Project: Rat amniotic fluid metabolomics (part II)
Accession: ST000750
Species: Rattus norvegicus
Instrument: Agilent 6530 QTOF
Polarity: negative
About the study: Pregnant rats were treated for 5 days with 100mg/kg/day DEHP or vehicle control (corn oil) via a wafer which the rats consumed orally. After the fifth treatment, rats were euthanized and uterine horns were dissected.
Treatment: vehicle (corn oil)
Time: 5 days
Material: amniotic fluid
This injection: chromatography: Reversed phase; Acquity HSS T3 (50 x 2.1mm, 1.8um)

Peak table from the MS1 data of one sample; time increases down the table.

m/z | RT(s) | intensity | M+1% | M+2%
511.137 | 196 | 2.1e3 | - | -
710.244 | 196 | 2.1e3 | 36 | -
332.096 | 196 | 1.9e3 | - | -
378.946 | 196 | 1.8e3 | - | -
491.130 | 196 | 1.5e3 | 31 | 47
380.942 | 196 | 1.4e3 | - | -
526.105 | 196 | 1.2e3 | - | -
768.262 | 196 | 9.8e2 | 39 | -
96.961 | 197 | 4.4e3 | - | -
935.362 | 197 | 4.0e3 | 50 | -
342.971 | 197 | 2.7e3 | - | -
490.125 | 197 | 2.5e3 | - | -
589.153 | 197 | 2.2e3 | 25 | -
344.970 | 197 | 2.0e3 | - | -
762.257 | 197 | 1.8e3 | 49 | -
758.246 | 197 | 1.7e3 | 29 | 44
306.992 | 197 | 1.6e3 | - | -
481.179 | 197 | 1.6e3 | - | -
941.382 | 197 | 1.5e3 | 48 | -
752.230 | 197 | 1.5e3 | 43 | 55
491.136 | 197 | 1.3e3 | 35 | 52
993.324 | 197 | 1.3e3 | 36 | 38
513.133 | 197 | 1.0e3 | - | -
431.112 | 197 | 9.5e2 | - | -
343.976 | 197 | 4.6e3 | - | -
146.082 | 197 | 3.5e3 | - | -
579.138 | 197 | 2.5e3 | 23 | -
318.035 | 197 | 1.7e3 | - | -
307.998 | 197 | 1.2e3 | - | -
573.127 | 197 | 1.1e3 | - | -
453.095 | 198 | 3.0e3 | 25 | -
302.057 | 198 | 2.4e3 | - | -
358.148 | 199 | 4.2e3 | 19 | -
330.117 | 199 | 3.9e3 | - | -
279.989 | 200 | 1.6e3 | - | -
180.974 | 200 | 2.1e3 | - | -
161.044 | 200 | 1.5e3 | - | -
178.977 | 200 | 1.4e3 | - | -
229.067 | 200 | 1.2e3 | - | -
149.027 | 201 | 1.9e3 | - | -
166.925 | 201 | 1.5e3 | - | -
310.930 | 201 | 1.1e3 | - | -
197.022 | 202 | 1.0e3 | - | -
304.915 | 202 | 9.2e2 | - | -
157.012 | 203 | 2.2e3 | - | -
164.931 | 203 | 3.5e3 | - | -
242.944 | 204 | 3.8e3 | - | -
180.973 | 204 | 2.5e3 | - | -
217.023 | 204 | 1.5e3 | - | -
207.930 | 204 | 1.2e3 | - | -
247.014 | 204 | 1.0e3 | - | -
310.932 | 204 | 1.4e3 | - | -
248.961 | 205 | 1.5e3 | - | -
102.957 | 206 | 1.9e3 | - | -
190.928 | 206 | 1.3e3 | - | -
249.036 | 206 | 1.1e3 | - | -
146.982 | 207 | 1.7e3 | - | -
232.917 | 207 | 1.3e3 | - | -
982.991 | 208 | 1.1e3 | - | -
197.025 | 208 | 1.1e3 | - | -
175.009 | 209 | 4.6e3 | - | -
257.100 | 209 | 4.6e3 | - | -
229.069 | 209 | 3.6e3 | - | -
177.011 | 209 | 1.3e3 | - | -
343.128 | 210 | 2.1e3 | - | -
217.030 | 210 | 9.4e2 | - | -
260.067 | 210 | 1.1e3 | - | -
339.057 | 211 | 4.0e3 | - | -
253.118 | 211 | 2.9e3 | - | -
401.026 | 211 | 1.9e3 | - | -
240.077 | 212 | 2.4e3 | - | -
325.016 | 212 | 1.5e3 | - | -
559.110 | 212 | 1.4e3 | - | -
331.022 | 212 | 1.1e3 | - | -
254.080 | 212 | 4.2e3 | 11 | 34
323.023 | 213 | 2.4e3 | - | -
483.092 | 213 | 1.8e3 | - | -
116.066 | 213 | 1.2e3 | - | -
335.036 | 213 | 2.7e3 | 16 | -
879.272 | 213 | 1.6e3 | 47 | -
303.070 | 213 | 1.3e3 | - | -
398.168 | 213 | 1.1e3 | - | -
842.309 | 213 | 1.1e3 | - | -
498.138 | 213 | 1.1e3 | - | -
551.089 | 213 | 1.1e3 | - | -
501.125 | 213 | 9.6e2 | - | -
649.210 | 214 | 3.9e3 | 40 | -
487.113 | 214 | 2.9e3 | 31 | -
145.052 | 214 | 2.6e3 | - | -
213.005 | 214 | 1.4e3 | - | -
709.166 | 214 | 1.3e3 | - | -
251.078 | 214 | 1.1e3 | - | -
725.203 | 214 | 1.0e3 | 39 | 38
651.204 | 214 | 4.7e3 | 40 | 44
265.035 | 214 | 2.5e3 | 21 | -
135.030 | 214 | 1.8e3 | - | -
481.096 | 214 | 1.6e3 | - | -
207.078 | 214 | 1.6e3 | - | -
195.113 | 214 | 1.6e3 | - | -
843.298 | 214 | 1.5e3 | 43 | -
